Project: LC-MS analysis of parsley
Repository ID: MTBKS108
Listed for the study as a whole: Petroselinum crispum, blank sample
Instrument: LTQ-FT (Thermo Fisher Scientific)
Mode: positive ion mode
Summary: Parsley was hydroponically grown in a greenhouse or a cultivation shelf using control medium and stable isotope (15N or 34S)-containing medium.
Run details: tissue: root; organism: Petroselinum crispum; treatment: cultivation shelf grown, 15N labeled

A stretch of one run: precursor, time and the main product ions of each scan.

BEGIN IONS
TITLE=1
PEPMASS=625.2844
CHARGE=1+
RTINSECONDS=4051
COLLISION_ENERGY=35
477.344 100
478.327 49
END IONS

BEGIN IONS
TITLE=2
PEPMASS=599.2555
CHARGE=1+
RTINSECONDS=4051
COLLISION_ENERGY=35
581.258 100
451.314 89
549.321 88
567.164 68
523.277 44
419.428 35
469.335 13
437.387 11
491.334 9
548.617 8
505.353 5
445.278 5
535.304 3
418.708 3
555.247 3
387.321 3
END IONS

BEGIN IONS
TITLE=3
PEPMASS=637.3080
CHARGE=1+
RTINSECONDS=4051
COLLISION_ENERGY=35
508.288 100
507.347 91
359.296 67
360.294 57
404.305 28
403.256 27
209.107 14
562.351 12
490.237 12
620.380 11
386.339 9
385.364 9
561.375 8
303.100 7
489.417 6
277.265 5
619.486 5
315.214 5
278.165 5
327.306 4
209.897 3
611.291 3
END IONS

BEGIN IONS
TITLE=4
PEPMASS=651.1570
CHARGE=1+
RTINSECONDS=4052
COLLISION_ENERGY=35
271.086 100
519.130 71
433.192 8
565.178 7
END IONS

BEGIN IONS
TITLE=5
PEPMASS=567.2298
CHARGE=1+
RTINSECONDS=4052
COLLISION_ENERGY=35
523.322 100
522.482 15
447.335 7
549.321 6
505.352 6
491.316 5
END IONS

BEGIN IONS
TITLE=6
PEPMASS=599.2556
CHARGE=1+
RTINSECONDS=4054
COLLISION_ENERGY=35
549.264 100
451.210 76
581.428 68
567.408 54
523.317 45
419.327 42
580.725 12
469.164 12
437.122 11
491.293 10
566.633 7
531.385 4
463.136 3
505.288 3
555.169 3
END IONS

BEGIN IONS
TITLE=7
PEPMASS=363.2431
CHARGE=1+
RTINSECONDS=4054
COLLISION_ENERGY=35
345.298 100
327.278 99
209.073 99
285.196 94
163.054 78
208.049 67
190.021 37
207.114 28
162.087 22
309.326 18
201.181 16
148.982 15
261.181 12
273.219 11
187.142 11
161.111 10
317.330 10
299.274 9
243.298 9
221.161 9
195.069 8
172.974 8
191.174 8
215.025 8
189.005 7
303.322 7
235.145 6
193.125 6
147.039 5
231.145 5
281.283 5
229.244 4
177.099 4
135.152 4
174.968 4
131.065 3
END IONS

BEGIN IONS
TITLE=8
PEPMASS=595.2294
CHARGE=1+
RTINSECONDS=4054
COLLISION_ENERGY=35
577.343 100
563.509 30
559.256 28
467.390 25
447.306 25
483.322 22
449.286 15
549.330 14
429.274 11
531.273 10
541.351 10
567.485 9
295.190 9
465.408 9
425.319 8
576.173 8
513.272 7
351.238 7
407.199 6
551.305 6
329.094 5
421.243 5
562.470 4
431.245 4
533.317 4
419.218 4
369.314 3
END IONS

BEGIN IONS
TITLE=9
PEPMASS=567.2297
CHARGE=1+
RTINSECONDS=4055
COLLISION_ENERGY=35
523.343 100
522.308 9
549.387 5
491.310 5
447.412 5
548.382 4
505.393 4
END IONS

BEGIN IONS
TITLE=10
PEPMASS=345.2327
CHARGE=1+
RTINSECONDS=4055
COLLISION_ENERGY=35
327.293 100
207.056 96
235.130 73
285.269 58
195.107 20
326.259 16
221.161 14
247.096 13
275.183 12
249.193 10
303.338 9
309.208 8
206.260 7
263.198 7
233.117 6
261.276 5
201.094 5
273.229 4
289.212 4
245.032 4
187.071 3
277.143 3
END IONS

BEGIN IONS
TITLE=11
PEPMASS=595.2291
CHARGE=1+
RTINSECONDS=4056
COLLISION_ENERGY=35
577.182 100
559.192 33
447.164 33
483.263 27
549.277 23
467.382 19
449.351 18
531.285 16
563.476 16
465.294 11
429.302 11
541.331 10
567.458 10
295.168 9
407.271 9
425.169 9
551.437 7
513.461 7
333.200 5
431.215 5
533.372 4
417.366 4
329.230 4
419.291 4
271.146 4
515.323 4
325.155 3
351.145 3
387.339 3
END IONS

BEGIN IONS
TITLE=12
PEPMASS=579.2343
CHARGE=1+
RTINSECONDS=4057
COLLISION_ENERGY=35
561.337 100
543.345 49
515.211 27
449.227 25
431.262 17
525.306 17
560.474 15
533.364 15
497.392 12
413.305 9
479.352 5
403.302 5
404.276 4
363.253 4
499.356 4
469.313 4
405.396 4
443.261 4
507.327 3
END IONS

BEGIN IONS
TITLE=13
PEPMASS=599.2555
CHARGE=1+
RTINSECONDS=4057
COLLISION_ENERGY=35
581.301 100
549.344 100
451.329 92
567.316 81
523.385 64
419.253 61
469.341 18
437.239 12
491.291 8
505.337 6
531.343 5
548.314 5
553.334 4
333.013 4
387.314 4
590.342 4
555.359 3
END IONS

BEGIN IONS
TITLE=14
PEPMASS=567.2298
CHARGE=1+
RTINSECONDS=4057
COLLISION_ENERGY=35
523.310 100
522.467 14
549.353 10
491.315 9
447.330 7
548.300 6
505.427 5
END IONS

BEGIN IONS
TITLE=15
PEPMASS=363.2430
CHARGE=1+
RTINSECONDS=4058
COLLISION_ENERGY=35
327.314 100
285.284 98
209.156 96
162.988 65
208.082 61
207.112 33
189.976 30
344.858 21
201.162 19
299.305 16
148.992 13
317.395 13
273.310 13
162.032 12
195.087 12
161.142 9
221.050 9
309.364 8
261.227 8
235.155 7
173.098 7
215.030 7
243.234 7
189.049 7
231.209 7
267.253 6
147.987 6
271.248 6
187.166 6
229.145 6
177.075 5
135.065 5
257.318 4
283.256 4
191.234 4
145.019 4
END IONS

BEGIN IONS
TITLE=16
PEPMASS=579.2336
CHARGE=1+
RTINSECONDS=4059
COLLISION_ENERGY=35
561.302 100
543.215 49
449.256 24
515.385 23
431.222 21
533.237 16
525.383 15
497.260 12
560.266 10
413.296 8
479.261 6
403.327 6
404.365 5
551.285 4
405.310 4
363.261 4
499.339 4
507.422 4
469.246 4
433.318 4
END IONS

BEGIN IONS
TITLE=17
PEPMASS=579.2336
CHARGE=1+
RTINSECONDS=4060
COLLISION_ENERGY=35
561.306 100
543.307 44
562.304 24
449.273 24
515.274 21
431.210 19
533.314 13
525.311 13
544.323 12
497.276 11
516.332 7
413.281 7
450.276 5
405.320 4
432.273 4
404.259 4
403.238 4
526.389 4
363.327 3
507.297 3
498.318 3
534.382 3
479.205 3
END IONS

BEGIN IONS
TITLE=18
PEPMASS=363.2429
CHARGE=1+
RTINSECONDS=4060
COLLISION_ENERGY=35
327.327 100
285.195 98
209.149 85
345.366 82
162.977 62
208.189 62
189.981 33
207.033 31
201.182 18
149.090 16
299.306 15
162.026 13
187.056 13
273.206 11
160.991 10
215.035 9
235.148 9
191.168 9
195.155 7
317.298 7
309.292 7
173.055 7
243.178 7
261.194 7
303.245 6
148.063 6
193.125 5
145.018 5
229.135 5
221.175 4
319.061 4
271.277 4
281.118 4
188.964 3
135.128 3
159.159 3
END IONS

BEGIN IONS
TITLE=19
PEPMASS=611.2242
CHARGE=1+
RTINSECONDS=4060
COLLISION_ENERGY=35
593.349 100
565.278 22
592.682 20
535.218 19
583.345 16
575.315 14
481.310 13
463.072 12
485.246 10
557.287 9
467.198 7
423.192 7
447.208 7
537.412 7
351.232 6
445.331 5
405.099 5
549.130 4
531.462 3
355.058 3
END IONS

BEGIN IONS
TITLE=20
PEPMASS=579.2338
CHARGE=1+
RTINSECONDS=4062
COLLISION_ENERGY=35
561.301 100
543.316 49
449.292 26
515.291 26
431.278 20
525.395 17
533.315 14
497.293 14
560.263 11
413.318 8
403.415 6
479.294 5
507.323 5
363.192 5
542.555 5
469.262 4
404.357 4
499.333 4
405.397 4
430.507 4
433.388 4
551.328 4
443.418 3
END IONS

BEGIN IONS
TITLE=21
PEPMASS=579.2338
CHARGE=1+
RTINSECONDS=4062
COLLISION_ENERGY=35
561.289 100
543.273 45
449.311 22
515.300 21
431.215 21
562.308 21
525.308 14
533.311 13
497.278 11
544.299 10
413.367 6
450.294 4
363.159 4
405.306 4
516.294 4
404.325 4
507.277 4
526.267 4
403.315 4
443.244 3
534.344 3
469.278 3
479.292 3
432.328 3
499.353 3
END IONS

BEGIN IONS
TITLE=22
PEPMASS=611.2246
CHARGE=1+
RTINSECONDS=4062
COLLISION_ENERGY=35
593.178 100
565.330 21
463.342 12
575.306 12
583.396 12
481.225 10
557.245 8
535.190 7
485.146 6
537.314 5
423.170 5
529.384 4
531.344 3
453.481 3
441.143 3
END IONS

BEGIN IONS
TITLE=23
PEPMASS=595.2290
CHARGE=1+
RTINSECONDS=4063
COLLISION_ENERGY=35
577.270 100
578.350 74
447.256 42
483.269 40
448.187 25
559.205 24
531.342 23
560.292 21
549.328 20
567.326 19
429.233 17
484.222 17
449.366 16
465.232 13
550.299 13
467.239 13
295.164 12
532.332 12
541.200 11
430.321 11
514.385 9
568.343 9
425.319 9
450.285 8
468.335 8
407.219 8
513.299 7
563.363 7
542.299 7
417.410 7
466.299 7
379.184 6
564.408 6
551.399 5
552.325 5
534.516 5
END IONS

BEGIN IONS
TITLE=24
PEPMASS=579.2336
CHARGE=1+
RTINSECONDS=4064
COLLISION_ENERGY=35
561.274 100
543.322 44
449.264 24
562.393 23
515.241 20
431.284 17
533.283 15
525.281 14
497.250 11
544.285 10
413.306 7
450.350 5
516.357 5
405.352 4
404.343 4
363.179 4
403.324 4
534.380 4
507.274 4
432.286 4
526.301 4
499.362 3
END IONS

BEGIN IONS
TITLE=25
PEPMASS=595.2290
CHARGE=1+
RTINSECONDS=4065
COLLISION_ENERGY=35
578.342 100
577.269 94
447.168 43
483.306 31
448.214 30
560.313 29
484.310 23
559.247 22
549.295 18
550.348 18
429.229 17
568.394 17
567.396 15
449.326 13
532.306 13
465.204 13
531.264 12
295.150 11
417.285 11
425.201 11
467.414 10
541.249 10
407.223 10
542.193 9
430.289 8
466.286 8
563.357 8
514.209 7
450.291 6
468.425 6
408.183 6
431.198 5
533.297 5
426.309 5
379.351 5
361.219 5
END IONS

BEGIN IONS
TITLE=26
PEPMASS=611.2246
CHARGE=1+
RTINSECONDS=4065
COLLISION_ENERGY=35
593.242 100
463.227 17
565.422 16
481.321 14
583.385 13
575.227 10
535.240 8
485.317 8
557.324 7
423.171 6
447.227 4
405.166 4
529.262 4
243.033 4
549.466 4
537.372 3
END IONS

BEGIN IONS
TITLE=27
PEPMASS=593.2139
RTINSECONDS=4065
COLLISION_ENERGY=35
575.327 100
445.306 51
405.081 38
557.313 23
547.306 20
549.445 18
293.206 16
529.322 14
423.164 14
565.308 11
463.294 9
531.491 8
377.086 8
427.319 7
311.089 5
269.028 5
419.417 4
251.084 4
417.351 4
583.258 3
END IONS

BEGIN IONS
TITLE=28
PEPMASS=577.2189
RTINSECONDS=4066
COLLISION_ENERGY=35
549.227 100
559.290 96
541.266 24
465.312 18
531.155 15
558.676 15
447.237 13
459.352 11
431.367 11
513.320 8
521.390 8
403.184 7
401.279 6
402.340 6
567.713 5
523.220 5
429.284 4
441.249 4
433.469 4
395.346 4
568.342 3
END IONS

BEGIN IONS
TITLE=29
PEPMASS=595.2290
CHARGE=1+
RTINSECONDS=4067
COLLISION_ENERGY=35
578.359 100
577.283 97
483.266 47
447.202 43
559.322 40
531.217 27
484.344 25
560.292 25
448.193 24
549.323 23
429.213 20
465.207 19
532.378 19
567.339 17
550.349 17
430.341 17
467.324 16
541.166 14
568.368 13
449.209 13
425.157 13
513.378 11
514.405 10
466.205 10
295.099 10
450.304 9
417.340 9
407.214 9
542.179 8
468.387 8
551.339 8
408.238 8
419.345 7
431.246 7
552.224 7
379.304 6
END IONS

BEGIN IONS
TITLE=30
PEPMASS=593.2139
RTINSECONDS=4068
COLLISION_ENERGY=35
575.278 100
445.275 52
405.189 33
547.242 30
549.470 24
557.358 23
423.203 22
529.067 17
463.274 14
377.245 11
293.186 11
487.373 9
531.329 9
583.890 8
404.497 7
269.076 6
441.291 5
565.553 5
401.214 5
519.356 5
311.135 4
427.369 4
505.176 4
475.182 4
395.253 4
480.986 4
513.403 4
556.754 4
447.082 4
560.497 3
265.267 3
349.420 3
271.296 3
END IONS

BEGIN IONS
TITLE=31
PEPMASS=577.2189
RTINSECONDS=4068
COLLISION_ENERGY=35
549.340 100
559.363 86
541.327 22
465.282 21
447.172 15
531.320 15
558.703 15
433.352 14
431.016 12
548.649 11
521.309 10
413.192 9
403.278 9
513.303 8
401.173 8
459.360 7
493.385 5
385.176 5
441.217 4
347.214 4
402.255 4
502.567 4
197.106 4
511.514 4
540.530 3
429.300 3
END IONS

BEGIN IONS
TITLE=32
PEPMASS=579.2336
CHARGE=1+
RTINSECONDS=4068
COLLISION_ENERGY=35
562.273 100
544.263 44
563.372 24
516.219 22
450.354 18
534.254 14
432.258 14
526.268 13
545.321 9
498.294 7
431.262 6
414.238 6
449.463 6
517.294 5
406.266 4
405.306 4
404.339 4
552.332 4
433.280 4
527.331 4
535.371 3
499.338 3
480.377 3
508.359 3
END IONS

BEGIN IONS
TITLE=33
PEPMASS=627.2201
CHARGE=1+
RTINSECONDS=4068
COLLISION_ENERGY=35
609.298 100
593.321 63
497.262 50
478.314 50
479.359 38
581.300 29
551.245 17
477.707 16
439.033 15
481.380 15
608.477 14
591.268 13
461.097 12
537.412 11
589.148 10
583.267 10
575.345 10
599.213 9
219.193 9
259.003 8
553.357 8
453.439 8
565.195 7
561.479 7
488.041 7
572.859 6
443.279 6
495.899 6
579.883 5
499.428 5
243.002 5
241.018 5
531.478 5
433.284 5
549.288 5
515.333 4
END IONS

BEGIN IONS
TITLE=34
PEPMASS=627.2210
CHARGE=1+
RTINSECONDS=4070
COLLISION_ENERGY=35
593.323 100
609.311 68
478.401 59
497.311 48
479.340 46
451.265 25
581.051 20
551.221 20
453.289 20
439.093 16
599.352 12
443.285 12
591.133 12
537.222 12
435.189 12
219.085 11
461.241 10
579.904 9
575.404 8
463.335 8
552.332 8
568.339 8
488.554 7
562.094 7
259.093 7
481.197 7
469.151 7
240.978 6
545.454 6
460.475 6
389.106 6
393.285 6
563.322 5
287.313 5
319.250 5
547.390 5
END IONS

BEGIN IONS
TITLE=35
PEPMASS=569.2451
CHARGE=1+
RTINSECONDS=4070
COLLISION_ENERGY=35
551.313 100
309.091 49
326.981 26
550.473 23
421.341 18
439.267 18
492.242 15
533.414 14
524.284 13
403.247 11
559.622 11
389.214 11
467.276 11
560.363 10
493.234 9
503.388 8
420.513 8
277.027 8
405.349 8
179.091 7
536.383 7
275.179 7
494.415 6
181.051 6
393.212 5
311.227 5
485.323 4
413.854 4
506.479 4
525.208 4
504.313 4
507.238 4
259.029 4
486.272 4
475.446 4
261.293 4
END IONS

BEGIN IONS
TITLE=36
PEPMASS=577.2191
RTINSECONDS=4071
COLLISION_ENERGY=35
559.394 100
549.252 78
558.702 27
433.405 25
541.181 22
431.302 16
531.098 16
503.079 14
465.316 13
447.151 10
513.188 10
459.255 9
403.274 6
521.469 5
347.119 4
401.363 4
413.277 4
432.762 4
402.423 3
560.384 3
END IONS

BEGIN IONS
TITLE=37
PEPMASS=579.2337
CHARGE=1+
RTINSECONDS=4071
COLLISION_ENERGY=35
562.299 100
544.280 41
563.389 27
450.291 20
516.293 19
432.257 15
534.246 13
526.340 13
545.359 9
498.312 8
431.294 6
449.213 6
405.383 5
414.277 5
517.319 5
433.373 4
451.303 4
453.329 3
535.329 3
508.409 3
404.357 3
552.331 3
464.350 3
480.230 3
406.304 3
END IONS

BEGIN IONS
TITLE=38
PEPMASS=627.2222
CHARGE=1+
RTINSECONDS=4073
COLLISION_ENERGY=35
593.340 100
609.291 87
443.207 76
497.308 58
488.877 49
461.081 49
551.332 35
478.186 32
608.347 31
479.262 26
563.233 26
439.188 25
477.361 22
599.357 20
591.140 20
453.455 19
451.237 17
488.217 15
241.138 12
496.328 12
537.370 11
575.215 10
611.026 9
545.236 9
550.371 9
567.431 9
219.165 8
616.926 8
618.353 8
331.247 8
481.476 8
598.569 8
435.497 8
456.703 7
553.193 7
581.364 6
END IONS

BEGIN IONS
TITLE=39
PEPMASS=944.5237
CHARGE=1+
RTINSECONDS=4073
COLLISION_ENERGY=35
882.191 100
926.309 90
900.604 75
796.509 60
763.346 54
537.682 45
814.581 40
END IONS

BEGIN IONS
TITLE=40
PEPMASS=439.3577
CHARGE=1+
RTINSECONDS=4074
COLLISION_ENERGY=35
191.154 100
421.186 70
203.142 44
393.354 37
249.157 19
217.257 16
365.220 12
407.144 8
247.133 7
430.440 7
201.201 6
189.216 6
205.182 6
374.267 4
219.175 4
403.375 4
223.212 3
322.207 3
133.001 3
END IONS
